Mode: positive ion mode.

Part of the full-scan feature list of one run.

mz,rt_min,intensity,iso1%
100.926,8.76,8.5e0,-
121.957,8.76,7.1e0,-
391.278,8.77,1.2e1,-
241.881,8.81,2.4e1,-
111.969,8.81,1.1e1,-
108.904,8.81,8.1e0,-
100.080,8.81,6.6e0,-
185.924,8.83,2.9e1,-
281.049,8.83,1.6e1,-
102.006,8.83,1.2e1,-
112.959,8.84,3.0e1,-
114.967,8.84,2.8e1,-
189.928,8.84,2.1e1,-
142.992,8.86,2.8e1,-
184.922,8.86,2.5e1,-
109.970,8.86,2.1e1,-
202.424,8.86,5.1e0,-
147.936,8.88,2.4e1,-
178.986,8.88,2.3e1,-
156.988,8.88,2.2e1,-
109.512,8.88,1.0e1,-
133.932,8.88,8.1e0,-
144.991,8.91,6.1e0,-
211.430,8.95,1.2e1,-
302.854,8.96,1.2e1,-
103.959,8.96,1.1e1,-
128.032,8.96,9.1e0,-
181.924,8.98,2.1e1,-
165.984,8.98,7.6e0,-
112.955,9.00,2.3e1,-
313.902,9.00,1.8e1,-
128.951,9.01,3.1e1,-
184.926,9.01,2.3e1,-
155.969,9.01,1.1e1,-
146.955,9.01,8.1e0,-
159.967,9.03,1.7e1,-
109.964,9.03,1.2e1,-
245.875,9.05,1.8e1,-
101.071,9.05,1.5e1,-
149.021,9.05,1.1e1,-
389.181,9.06,3.2e1,-
184.923,9.06,2.4e1,-
111.519,9.06,1.7e1,-
142.987,9.08,3.0e1,-
154.969,9.08,2.8e1,-
108.515,9.08,1.8e1,-
185.987,9.08,1.7e1,-
250.858,9.08,7.1e0,-
101.129,9.08,6.1e0,-
178.992,9.10,3.1e1,-
119.961,9.10,2.1e1,-
135.929,9.10,7.1e0,-
181.926,9.12,1.8e1,-
244.884,9.12,1.1e1,-
179.066,9.12,7.3e0,-
241.885,9.13,2.1e1,-
202.987,9.13,1.7e1,-
112.515,9.13,9.3e0,-
106.910,9.13,8.1e0,-
100.352,9.13,6.1e0,-
267.894,9.15,1.6e1,-
116.967,9.17,2.0e1,-
146.958,9.17,8.1e0,-
259.850,9.17,8.1e0,-
118.964,9.18,1.0e1,-
433.236,9.20,2.3e1,-
385.160,9.20,1.7e1,-
149.025,9.20,1.6e1,-
102.091,9.20,1.5e1,-
479.072,9.20,1.1e1,-
147.066,9.20,1.0e1,-
281.094,9.22,3.1e1,-
369.166,9.22,2.8e1,-
202.983,9.22,1.8e1,-
174.959,9.22,1.3e1,-
172.974,9.22,1.2e1,-
100.276,9.22,9.7e0,-
118.957,9.25,1.3e1,-
155.002,9.25,1.1e1,-
100.955,9.29,3.1e1,-
101.098,9.29,9.1e0,-
241.882,9.30,2.8e1,-
100.961,9.30,2.6e1,-
102.095,9.30,9.0e0,-
130.966,9.32,2.3e1,-
178.989,9.32,2.0e1,-
185.987,9.32,1.9e1,-
111.969,9.32,1.4e1,-
301.860,9.32,1.0e1,-
298.088,9.32,1.0e1,-
153.127,9.34,1.2e1,-
100.077,9.34,7.1e0,-
116.970,9.35,2.4e1,-
101.068,9.35,2.2e1,-
183.926,9.35,1.4e1,-
113.015,9.35,9.1e0,-
109.969,9.37,2.1e1,-
124.962,9.37,1.6e1,-
281.043,9.37,1.0e1,-
284.913,9.37,1.0e1,-
282.226,9.37,4.1e0,-
111.519,9.39,2.0e1,-
265.863,9.39,1.4e1,-
285.916,9.39,6.1e0,-
100.850,9.39,5.2e0,-
128.950,9.40,2.2e1,-
149.935,9.40,1.8e1,-
158.001,9.42,2.3e1,-
112.958,9.44,2.6e1,-
185.983,9.44,2.2e1,-
303.877,9.44,1.3e1,-
223.988,9.44,1.3e1,-
142.967,9.44,1.2e1,-
178.993,9.46,2.3e1,-
100.470,9.46,8.7e0,-
149.022,9.46,8.1e0,-
110.948,9.47,7.1e0,-
199.178,9.47,6.1e0,-
179.069,9.49,9.1e0,-
256.852,9.49,7.9e0,-
100.149,9.49,7.1e0,-
108.961,9.51,2.8e1,-
119.956,9.51,2.2e1,-
155.004,9.52,2.1e1,-
116.966,9.52,1.9e1,-
144.959,9.52,8.1e0,-
288.288,9.54,1.4e1,-
133.932,9.54,8.1e0,-
174.957,9.56,1.1e1,-
101.101,9.56,7.9e0,-
329.006,9.56,7.1e0,-
100.200,9.56,5.9e0,-
245.882,9.59,1.9e1,-
293.883,9.59,1.1e1,-
100.083,9.59,8.1e0,-
391.284,9.61,1.7e1,-
171.148,9.61,9.1e0,-
106.908,9.61,7.1e0,-
185.923,9.63,3.1e1,-
128.954,9.63,2.3e1,-
183.921,9.63,1.4e1,-
158.004,9.63,1.3e1,-
239.891,9.63,5.4e0,-
142.991,9.64,2.5e1,-
146.952,9.64,1.0e1,-
171.151,9.64,8.2e0,-
263.892,9.64,7.1e0,-
126.968,9.66,1.7e1,-
103.962,9.66,1.5e1,-
100.361,9.66,7.6e0,-
149.934,9.68,2.5e1,-
155.001,9.68,1.7e1,-
297.083,9.68,1.6e1,-
281.047,9.68,1.4e1,-
124.957,9.68,1.3e1,-
265.865,9.68,8.4e0,-
133.926,9.68,8.1e0,-
102.093,9.69,8.1e0,-
244.885,9.71,1.4e1,-
250.865,9.71,1.3e1,-
256.854,9.71,8.1e0,-
100.611,9.71,8.0e0,-
100.184,9.71,6.2e0,-
144.967,9.73,1.7e1,-
159.966,9.73,1.5e1,-
189.923,9.73,1.3e1,-
100.956,9.74,3.1e1,-
189.929,9.74,1.7e1,-
111.519,9.76,2.1e1,-
185.989,9.76,1.8e1,-
118.965,9.76,7.7e0,-
133.933,9.76,7.1e0,-
155.972,9.78,9.0e0,-
102.506,9.80,2.1e1,-
223.068,9.80,1.0e1,-
146.960,9.80,1.0e1,-
130.970,9.81,1.9e1,-
183.924,9.81,1.6e1,-
179.067,9.83,8.1e0,-
128.951,9.85,2.4e1,-
149.928,9.85,1.6e1,-
126.964,9.85,1.1e1,-
252.855,9.85,1.1e1,-
244.889,9.85,1.0e1,-
133.930,9.86,9.1e0,-
182.966,9.88,3.0e1,-
109.513,9.88,9.1e0,-
297.082,9.90,1.5e1,-
281.052,9.90,1.2e1,-
171.150,9.90,1.1e1,-
165.982,9.90,1.1e1,-
100.955,9.91,2.8e1,-
209.188,9.91,1.9e1,-
110.972,9.91,1.3e1,-
114.969,9.93,2.6e1,-
142.964,9.93,2.1e1,-
191.181,9.93,1.5e1,-
267.904,9.93,1.3e1,-
100.408,9.93,9.4e0,-
187.995,9.93,8.9e0,-
